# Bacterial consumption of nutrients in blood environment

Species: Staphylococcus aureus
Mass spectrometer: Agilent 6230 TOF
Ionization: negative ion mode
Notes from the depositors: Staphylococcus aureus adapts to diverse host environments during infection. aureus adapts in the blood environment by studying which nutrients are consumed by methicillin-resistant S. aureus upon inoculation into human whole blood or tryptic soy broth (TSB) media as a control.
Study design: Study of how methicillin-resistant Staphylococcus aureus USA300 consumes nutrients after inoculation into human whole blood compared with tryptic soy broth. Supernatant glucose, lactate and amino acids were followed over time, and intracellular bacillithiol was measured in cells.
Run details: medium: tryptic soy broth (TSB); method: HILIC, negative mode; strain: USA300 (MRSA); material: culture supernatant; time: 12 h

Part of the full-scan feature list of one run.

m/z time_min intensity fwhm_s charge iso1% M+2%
293.047 0.74 5.0e4 5 1 20 -
237.984 0.76 8.5e5 5 1 9 10
187.006 0.76 7.8e5 6 1 9 -
188.987 0.76 2.8e5 5 1 7 6
217.016 0.76 2.1e5 4 1 10 -
203.001 0.76 1.8e5 5 1 9 -
112.936 0.76 1.3e5 6 - - -
226.016 0.76 5.7e4 5 - - -
305.069 0.77 2.2e5 6 1 14 -
184.957 0.77 4.9e4 7 - - -
126.952 0.79 1.5e6 8 1 3 9
605.122 0.79 1.3e5 7 1 31 16
269.977 0.79 8.4e4 8 - - -
170.942 0.79 5.4e4 8 - - -
124.983 0.81 1.2e5 8 - - -
1047.955 0.81 9.5e4 10 1 23 14
110.974 0.82 6.1e4 9 - - -
271.989 0.84 1.2e6 8 1 9 10
80.916 0.84 5.1e5 9 - - -
78.918 0.84 5.0e5 9 - - -
124.923 0.84 1.9e5 9 - - -
126.921 0.84 1.8e5 8 - - -
178.841 0.84 1.7e5 9 1 11 99
241.980 0.84 1.3e5 7 1 13 11
222.763 0.84 9.7e4 13 - - -
257.973 0.86 3.6e5 6 1 8 -
224.761 0.86 7.6e4 13 - - -
206.996 0.87 1.5e5 9 - - -
302.000 0.87 1.2e5 7 1 12 -
485.281 0.87 1.1e5 7 1 32 7
311.000 0.89 7.4e4 7 1 13 -
173.008 1.02 6.6e6 13 1 7 2
129.018 1.02 4.3e5 14 1 6 1
85.029 1.02 2.1e5 14 1 4 -
115.001 1.02 8.7e4 6 - - -
250.143 1.02 5.5e4 4 - - -
174.838 1.04 1.4e5 9 - - -
176.832 1.04 5.5e4 5 1 10 -
199.806 1.06 8.5e4 21 - - -
165.019 1.09 1.8e5 8 - - -
298.119 1.09 5.5e4 4 - - -
258.097 1.11 2.0e5 5 1 15 -
200.092 1.11 1.4e5 5 - - -
357.165 1.11 1.1e5 5 1 23 -
294.075 1.11 6.0e4 7 - - -
335.136 1.11 5.1e4 5 - - -
165.054 1.12 1.4e6 4 1 10 -
201.031 1.12 1.2e6 4 1 10 36
244.081 1.12 3.3e5 5 - - -
331.118 1.12 2.0e5 4 - - -
535.109 1.12 1.4e5 5 - - -
280.059 1.12 1.0e5 4 - - -
343.150 1.12 9.7e4 4 - - -
270.090 1.12 8.1e4 5 - - -
230.098 1.12 5.0e4 5 - - -
167.047 1.14 1.4e6 5 1 7 35
131.070 1.14 1.3e6 5 1 7 -
565.120 1.14 1.7e5 5 1 29 -
329.135 1.14 8.1e4 4 - - -
362.022 1.14 6.5e4 20 - - -
220.027 1.14 6.5e4 6 - - -
263.148 1.14 5.9e4 6 - - -
157.012 1.14 4.8e4 6 - - -
373.124 1.16 2.0e5 5 1 19 -
595.131 1.16 1.5e5 5 - - -
268.094 1.16 8.6e4 4 - - -
181.049 1.16 6.3e4 4 - - -
103.003 1.17 2.5e6 5 1 4 -
315.119 1.17 1.9e6 5 1 16 3
175.023 1.17 4.6e5 5 - - -
59.014 1.17 4.4e5 5 - - -
145.013 1.17 3.0e5 5 1 6 -
272.070 1.17 2.3e5 4 - - -
216.051 1.17 2.2e5 3 - - -
516.183 1.17 1.8e5 5 1 28 -
274.063 1.17 1.3e5 3 - - -
153.030 1.17 1.3e5 3 - - -
340.103 1.17 1.2e5 4 - - -
355.067 1.17 1.0e5 4 - - -
131.034 1.17 8.6e4 4 - - -
138.970 1.17 6.9e4 8 - - -
481.152 1.17 5.2e4 5 - - -
117.019 1.19 1.8e6 4 1 4 -
238.084 1.19 6.7e5 3 1 11 33
202.107 1.19 2.5e5 3 1 10 -
135.970 1.19 1.6e5 18 - - -
152.994 1.19 1.2e5 4 - - -
168.980 1.19 1.1e5 13 - - -
238.986 1.19 9.7e4 9 - - -
73.029 1.19 8.9e4 4 - - -
87.008 1.19 6.4e4 12 - - -
313.056 1.19 5.7e4 4 - - -
405.028 1.21 1.7e5 4 1 14 -
161.045 1.21 1.4e5 5 - - -
359.062 1.21 9.9e4 4 1 18 -
208.073 1.21 5.6e4 3 - - -
191.019 1.22 1.9e7 11 1 8 2
111.008 1.22 1.3e5 11 1 8 -
389.073 1.22 6.3e4 5 - - -
504.148 1.24 8.0e4 12 - - -
